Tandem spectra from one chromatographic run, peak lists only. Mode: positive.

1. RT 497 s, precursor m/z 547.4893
Abundant, >20%: 545.498, 547.492. Less abundant, 5-20%: 95.100, 142.103, 149.153, 151.107, 157.131, 175.071, 184.134, 189.193, 195.142, 215.131, 216.174, 233.204, 235.191, 236.174, 245.195, 249.137, 264.202, 265.186, 282.330, 290.235, 291.199, 356.347, 389.383, 392.210, 397.449, 433.377, 469.074, 480.893, 506.433, 531.583, 545.612.

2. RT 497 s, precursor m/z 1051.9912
Abundant, >20%: 537.490, 538.491, 539.495. Less abundant, 5-20%: 540.498, 1049.884. Low abundance, <5%: 226.989, 543.506.

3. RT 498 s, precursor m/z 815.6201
Abundant, >20%: 158.961, 190.088, 233.119, 249.148, 259.119, 305.166, 365.134, 366.143, 369.133, 374.201, 402.253, 403.267, 425.188, 433.215, 471.342, 473.349, 474.372, 487.287, 505.263, 505.340, 533.269, 537.396, 554.375, 561.349, 563.361, 564.350, 601.315, 638.739, 657.455, 659.459, 697.462, 765.008, 782.565, 813.033, 813.546, 813.590.

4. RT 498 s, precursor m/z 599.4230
Abundant, >20%: 317.169, 318.179, 319.188, 345.206, 347.222, 597.425, 597.465, 599.428. Less abundant, 5-20%: 106.073, 119.084, 125.101, 148.120, 160.116, 179.112, 179.831, 183.223, 189.118, 209.121, 226.951, 231.178, 239.127, 243.199, 262.159, 284.157, 295.309, 315.152, 327.210, 347.170, 493.359, 495.835, 509.307, 554.417, 578.018, 596.454, 597.388, 597.600.

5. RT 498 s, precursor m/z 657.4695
Abundant, >20%: 375.192, 399.211, 400.220, 401.229, 402.233, 403.246, 405.218, 457.318, 458.339, 601.422, 655.455, 657.466. Less abundant, 5-20%: 122.066, 141.015, 149.092, 158.965, 189.159, 201.125, 223.089, 241.012, 242.113, 245.145, 247.820, 251.131, 259.125, 299.173, 319.170, 345.246, 377.244, 385.100, 385.185, 427.771, 448.388, 459.360, 525.394, 591.399.

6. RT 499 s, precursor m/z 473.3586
Abundant, >20%: 443.174, 473.358. Less abundant, 5-20%: 91.061, 158.960, 184.885, 185.017, 191.112, 198.979, 271.206, 291.909, 337.107, 344.220, 371.188, 376.381, 400.274, 403.175, 403.243, 419.296, 430.333, 433.205, 445.169, 470.362, 471.207, 471.337.

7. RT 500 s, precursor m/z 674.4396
Abundant, >20%: 640.443, 640.943, 641.450, 671.490. Less abundant, 5-20%: 158.963, 163.073, 177.090, 223.088, 226.950, 265.959, 347.220, 391.244, 415.211, 417.223, 418.232, 431.356, 471.338, 537.388, 641.950, 672.112, 672.469, 672.505. Low abundance, <5%: 145.010, 197.054, 200.951, 221.973, 239.235, 640.781, 647.169, 660.430, 672.795.

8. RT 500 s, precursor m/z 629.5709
Abundant, >20%: 115.133, 159.177, 173.187, 185.170, 231.239, 243.222, 243.721, 289.300, 299.206, 311.283, 313.253, 315.324, 345.268, 346.272, 347.277, 347.307, 369.333, 371.311, 372.314, 374.284, 375.291, 427.379, 429.362, 449.438, 458.404, 487.411, 491.459, 561.523, 563.494, 601.528, 626.573, 627.065, 627.202, 627.582, 627.875, 629.575.

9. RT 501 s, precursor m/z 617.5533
Abundant, >20%: 333.229, 617.553. Less abundant, 5-20%: 233.122, 233.143, 241.003, 243.177, 331.211, 334.235, 527.510, 614.842, 615.533. Low abundance, <5%: 145.100, 157.120, 173.183, 187.830, 258.163, 304.246, 309.265, 315.232, 317.232, 333.290, 354.915, 361.211, 361.275, 365.335, 427.375, 459.448, 491.458, 499.443, 528.512, 528.541, 529.518, 591.840, 592.150, 601.551, 615.702.

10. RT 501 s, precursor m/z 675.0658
Abundant, >20%: 640.563, 641.067, 641.565. Less abundant, 5-20%: 365.197, 391.323, 417.303, 537.504, 538.499, 639.538, 642.063, 671.617, 672.634. Low abundance, <5%: 223.132, 419.313.

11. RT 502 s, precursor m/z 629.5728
Abundant, >20%: 115.132, 173.186, 185.165, 243.221, 249.158, 289.297, 371.306, 372.318, 429.361, 445.405, 485.440, 487.423, 609.535, 626.038, 627.601, 627.888. Less abundant, 5-20%: 251.169, 311.281, 313.255, 345.265, 361.269, 373.263, 375.279, 389.301, 427.372, 430.357, 546.461, 561.498, 601.534, 627.063.

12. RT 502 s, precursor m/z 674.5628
Abundant, >20%: 640.562, 641.065, 641.566. Less abundant, 5-20%: 365.204, 417.302, 642.067, 671.622, 672.636. Low abundance, <5%: 226.991, 317.229.

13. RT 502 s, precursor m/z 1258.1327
Abundant, >20%: 1258.133. Less abundant, 5-20%: 109.082, 159.143, 208.887, 230.242, 294.986, 334.270, 340.032, 353.122, 362.989, 415.021, 419.273, 430.985, 439.276, 469.398, 476.330, 485.059, 496.053, 497.334, 513.409, 513.964, 514.289, 532.436, 540.987, 551.057, 599.435, 600.375, 603.473, 619.574, 629.536, 634.994, 695.520, 767.745, 806.616, 1052.916, 1251.746.

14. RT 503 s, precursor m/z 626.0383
Abundant, >20%: 117.112, 158.990, 173.187, 185.167, 231.238, 243.216, 301.230, 345.266, 347.281, 347.335, 371.307, 411.427, 445.399, 545.469, 557.519, 561.516, 622.552, 623.555, 623.593, 626.038. Less abundant, 5-20%: 116.130, 174.190, 175.167, 210.965, 284.865, 287.165, 387.418, 491.422, 608.863, 619.551, 623.079, 623.297, 624.036.

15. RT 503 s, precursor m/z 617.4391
Abundant, >20%: 617.438. Less abundant, 5-20%: 333.168, 333.205, 334.177, 335.178, 361.203, 614.447, 615.426. Low abundance, <5%: 127.080, 131.090, 132.989, 138.126, 146.954, 184.115, 207.108, 217.136, 229.166, 262.146, 263.090, 264.162, 331.143, 331.170, 335.106, 361.238, 365.186, 390.178, 418.332, 422.990, 442.384, 500.354, 503.318, 546.412, 548.427, 573.454, 574.405, 596.901.

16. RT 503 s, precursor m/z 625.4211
Abundant, >20%: 173.155, 622.456, 623.453, 623.483, 625.422. Less abundant, 5-20%: 117.096, 142.037, 161.968, 195.060, 231.192, 250.885, 284.265, 291.322, 301.175, 319.178, 343.196, 345.205, 350.018, 373.248, 413.300, 429.281, 485.341, 543.484, 558.415, 559.416, 574.553, 590.409, 601.436, 623.335.

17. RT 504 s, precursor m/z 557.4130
Abundant, >20%: 301.177, 555.426. Less abundant, 5-20%: 80.051, 95.083, 112.984, 129.986, 135.111, 149.115, 151.110, 152.087, 168.099, 193.127, 217.075, 228.143, 244.868, 249.150, 254.952, 261.107, 275.123, 277.142, 299.167, 300.168, 302.181, 303.191, 303.235, 305.177, 373.321, 450.277, 487.349, 488.553, 510.318, 517.327, 522.878, 554.423, 555.261, 557.421.

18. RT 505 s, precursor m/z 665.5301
Abundant, >20%: 662.462, 663.473, 665.530. Less abundant, 5-20%: 119.047, 158.965, 211.106, 242.896, 251.169, 252.121, 252.883, 311.296, 323.172, 352.145, 353.310, 383.310, 385.385, 386.205, 409.219, 411.306, 412.322, 413.262, 421.298, 447.336, 505.361, 577.339, 578.424, 590.384, 598.490, 617.055, 625.908, 639.422, 644.445, 663.568, 663.781.

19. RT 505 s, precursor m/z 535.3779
Abundant, >20%: 95.085, 118.943, 159.977, 165.170, 197.977, 220.159, 223.131, 233.114, 235.158, 249.140, 261.126, 265.793, 265.946, 271.241, 277.145, 277.177, 284.177, 299.173, 305.035, 305.215, 316.805, 317.095, 333.302, 357.264, 405.342, 463.388, 469.369, 473.389, 474.052, 486.278, 489.357, 490.347, 517.358, 532.374, 533.321, 533.422.

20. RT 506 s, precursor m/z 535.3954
Abundant, >20%: 533.415, 535.400. Less abundant, 5-20%: 123.042, 129.058, 129.987, 151.967, 161.086, 163.071, 191.109, 209.079, 209.110, 226.959, 235.131, 249.134, 251.248, 261.117, 263.120, 263.158, 265.162, 265.969, 270.242, 272.974, 279.155, 282.284, 283.179, 283.277, 302.862, 440.383, 449.670, 463.227, 469.315, 473.382, 518.201, 520.335, 532.365, 533.379.

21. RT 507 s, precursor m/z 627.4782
Abundant, >20%: 345.203, 625.431, 627.478. Less abundant, 5-20%: 107.047, 118.991, 129.988, 132.087, 147.122, 149.032, 170.090, 178.118, 201.043, 209.125, 211.088, 219.060, 234.093, 283.260, 301.169, 316.134, 319.152, 343.185, 343.258, 347.225, 369.205, 371.247, 373.213, 375.228, 501.305, 503.361, 511.370, 582.239, 603.962, 624.254, 624.940, 625.505, 625.922.

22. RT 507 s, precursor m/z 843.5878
Abundant, >20%: 841.603, 841.660, 843.590. Less abundant, 5-20%: 115.112, 200.947, 204.140, 265.964, 298.988, 331.160, 337.115, 373.199, 405.043, 487.359, 489.312, 502.327, 505.399, 543.484, 585.347, 586.464, 644.502, 673.898, 689.416, 802.546, 809.068, 837.657, 839.543, 839.601, 839.641, 840.104, 840.552, 840.637, 841.000, 841.234, 841.486, 841.748, 841.918.

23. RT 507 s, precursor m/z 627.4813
Abundant, >20%: 345.202, 625.424, 625.460, 627.477. Less abundant, 5-20%: 106.070, 107.958, 110.074, 129.013, 158.959, 167.136, 174.110, 195.064, 217.120, 220.045, 271.158, 273.185, 294.195, 313.205, 314.207, 321.132, 333.213, 343.768, 371.184, 371.240, 372.245, 374.203, 375.220, 388.959, 397.246, 445.310, 537.388, 543.388, 602.440, 623.945, 624.468, 625.918.

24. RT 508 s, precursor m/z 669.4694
Abundant, >20%: 669.468. Less abundant, 5-20%: 226.953, 283.266, 345.240, 361.229, 401.236, 413.261, 417.226, 418.228, 603.495, 640.448, 666.468, 666.554, 667.457, 667.496. Low abundance, <5%: 129.927, 155.151, 161.074, 167.111, 227.205, 265.963, 265.992, 303.157, 373.196, 375.142, 415.315, 416.327, 417.269, 599.433, 611.474, 647.779, 665.436, 666.791, 666.969, 667.136, 667.405.

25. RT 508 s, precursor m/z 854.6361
Abundant, >20%: 226.950, 301.204, 501.277, 614.447, 741.529, 850.645, 851.593, 854.642. Less abundant, 5-20%: 90.974, 146.047, 158.991, 227.955, 243.949, 255.118, 293.254, 307.187, 342.824, 379.282, 387.227, 399.218, 430.901, 445.242, 481.351, 516.298, 560.453, 569.341, 597.331, 599.372, 603.500, 641.403, 658.406, 660.361, 718.517, 783.604, 827.887, 852.590.

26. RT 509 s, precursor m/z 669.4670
Abundant, >20%: 669.466. Less abundant, 5-20%: 417.227, 666.490, 667.476. Low abundance, <5%: 101.086, 129.989, 147.957, 226.955, 249.116, 253.118, 265.965, 295.738, 345.268, 361.237, 377.239, 401.230, 411.355, 415.208, 417.074, 417.270, 430.922, 497.367, 519.240, 590.668, 600.425, 609.082, 640.075, 640.445, 647.447, 666.536, 667.140, 667.533, 667.792, 667.953.

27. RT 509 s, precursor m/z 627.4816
Abundant, >20%: 345.200, 627.482. Less abundant, 5-20%: 121.034, 158.966, 217.082, 219.061, 220.125, 220.195, 226.954, 231.125, 249.113, 259.175, 278.108, 311.306, 313.191, 317.731, 328.140, 333.175, 343.209, 346.208, 371.236, 371.252, 372.245, 373.231, 379.124, 474.570, 516.213, 561.412, 570.725, 570.773, 604.439, 608.743, 624.405, 625.451, 625.647, 625.921.

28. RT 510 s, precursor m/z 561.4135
Abundant, >20%: 561.409. Less abundant, 5-20%: 275.126, 279.153, 305.184, 559.380, 559.440, 559.486. Low abundance, <5%: 105.069, 147.114, 158.110, 193.152, 206.848, 207.134, 213.168, 250.115, 261.105, 261.147, 276.138, 277.196, 282.278, 296.238, 302.186, 303.196, 305.161, 305.224, 348.874, 363.169, 367.334, 406.302, 461.274, 501.402, 529.439, 554.753, 558.379, 558.497, 559.870.

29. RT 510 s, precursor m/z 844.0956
Abundant, >20%: 841.664, 842.576, 844.096. Less abundant, 5-20%: 158.967, 195.105, 256.964, 262.141, 294.935, 337.112, 363.256, 403.245, 416.270, 447.717, 473.357, 531.395, 541.453, 551.862, 561.354, 561.409, 563.428, 567.414, 700.284, 708.496, 735.509, 769.091, 808.554, 810.579, 811.338, 813.350, 815.563, 830.578, 830.808, 840.598, 841.093, 841.581, 842.070.

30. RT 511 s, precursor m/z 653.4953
Abundant, >20%: 317.177, 401.230, 653.495. Less abundant, 5-20%: 107.966, 158.963, 181.947, 215.129, 223.174, 239.088, 240.042, 258.106, 313.200, 327.193, 329.189, 337.105, 337.149, 343.060, 343.200, 345.207, 365.226, 372.244, 374.153, 400.225, 412.252, 439.283, 449.895, 475.397, 484.327, 598.941, 628.441, 631.871, 638.637, 649.479, 650.947, 651.469, 651.529.

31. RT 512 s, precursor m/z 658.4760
Abundant, >20%: 401.231, 402.232, 658.477. Less abundant, 5-20%: 317.168, 403.243, 429.278, 654.931, 655.471, 656.477. Low abundance, <5%: 115.111, 261.149, 289.232, 373.249, 375.216, 405.226.

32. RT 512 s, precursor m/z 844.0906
Abundant, >20%: 844.092. Less abundant, 5-20%: 215.099, 226.951, 430.916, 475.331, 480.975, 505.391, 699.499, 840.573, 841.593, 842.231, 842.584. Low abundance, <5%: 107.088, 129.992, 257.088, 277.143, 298.123, 362.923, 366.145, 431.243, 531.182, 549.449, 571.408, 609.385, 617.082, 680.948, 777.231, 777.599, 840.901, 841.470, 841.893, 841.997.

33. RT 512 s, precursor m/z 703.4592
Abundant, >20%: 669.466, 669.967, 670.475, 701.500. Less abundant, 5-20%: 158.964, 226.951, 227.961, 261.144, 265.956, 362.924, 365.132, 417.230, 418.230, 430.925, 445.260, 445.299, 617.442, 668.459, 670.067, 670.968, 685.454, 699.489, 700.491, 700.568. Low abundance, <5%: 261.108, 362.165, 362.253, 419.242, 420.257, 443.259, 447.262, 575.451, 647.435, 679.439, 695.198, 700.640.

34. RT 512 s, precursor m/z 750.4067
Abundant, >20%: 695.357, 709.382, 710.384, 711.380. Less abundant, 5-20%: 147.117, 173.138, 191.143, 209.118, 211.065, 226.945, 255.080, 302.167, 333.071, 351.213, 431.118, 471.153, 487.179, 521.224, 523.213, 605.680, 631.430, 632.417, 655.305, 669.473, 670.478, 693.348, 694.346, 712.382, 714.392, 726.835, 746.536, 747.542, 748.516. Low abundance, <5%: 367.204, 713.972, 718.960.

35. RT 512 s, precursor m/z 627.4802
Abundant, >20%: 345.204, 371.242, 625.456, 625.465, 625.908, 627.477. Less abundant, 5-20%: 98.056, 129.072, 151.054, 164.922, 215.102, 219.063, 247.099, 254.188, 280.257, 311.288, 313.153, 315.191, 331.180, 333.185, 336.918, 347.218, 371.154, 436.453, 457.336, 461.312, 481.368, 493.290, 553.376, 553.411, 558.989, 559.902, 563.450, 624.482, 625.506.

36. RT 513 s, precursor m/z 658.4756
Abundant, >20%: 185.136, 401.230, 654.946, 655.458, 658.475. Less abundant, 5-20%: 115.109, 173.154, 174.153, 199.827, 214.156, 216.926, 231.197, 233.081, 290.244, 301.220, 311.224, 317.165, 345.195, 371.248, 376.218, 399.211, 400.213, 402.227, 403.239, 404.251, 429.277, 457.325, 485.363, 487.325, 495.257, 593.485, 601.409, 654.447, 656.456, 656.490, 656.971.

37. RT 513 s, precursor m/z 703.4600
Abundant, >20%: 669.467, 669.969, 670.466. Less abundant, 5-20%: 226.953, 365.136, 417.224, 430.916, 669.579, 670.969, 700.499, 701.498. Low abundance, <5%: 261.147, 607.411, 671.474.

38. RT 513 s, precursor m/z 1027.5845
Abundant, >20%: 365.137, 366.137. Less abundant, 5-20%: 226.949, 366.185, 685.432. Low abundance, <5%: 359.769, 367.141.

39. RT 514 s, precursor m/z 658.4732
Abundant, >20%: 173.154, 185.137, 214.154, 231.194, 401.229, 402.233, 654.944, 655.447, 658.474. Less abundant, 5-20%: 115.114, 116.119, 265.961, 289.239, 311.215, 317.171, 320.882, 329.223, 353.262, 371.239, 387.272, 403.237, 403.279, 405.247, 429.268, 445.320, 485.339, 495.258, 551.324, 574.392, 589.436, 607.389, 617.402, 639.766, 655.939, 655.979, 656.455.

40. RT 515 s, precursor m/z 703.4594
Abundant, >20%: 669.465, 669.968, 670.469. Less abundant, 5-20%: 226.952, 261.145, 365.133, 417.219, 607.398, 663.450, 670.970, 701.492. Low abundance, <5%: 362.938, 430.918, 551.322, 671.469, 699.983, 701.426.

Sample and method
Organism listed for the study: Homo sapiens
MS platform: maXis
Study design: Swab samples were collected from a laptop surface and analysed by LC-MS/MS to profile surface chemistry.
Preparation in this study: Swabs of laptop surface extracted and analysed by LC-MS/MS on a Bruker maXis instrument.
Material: laptop surface swab
Setting: laptop surface
Dataset: laptop v3
Keywords: Laptop
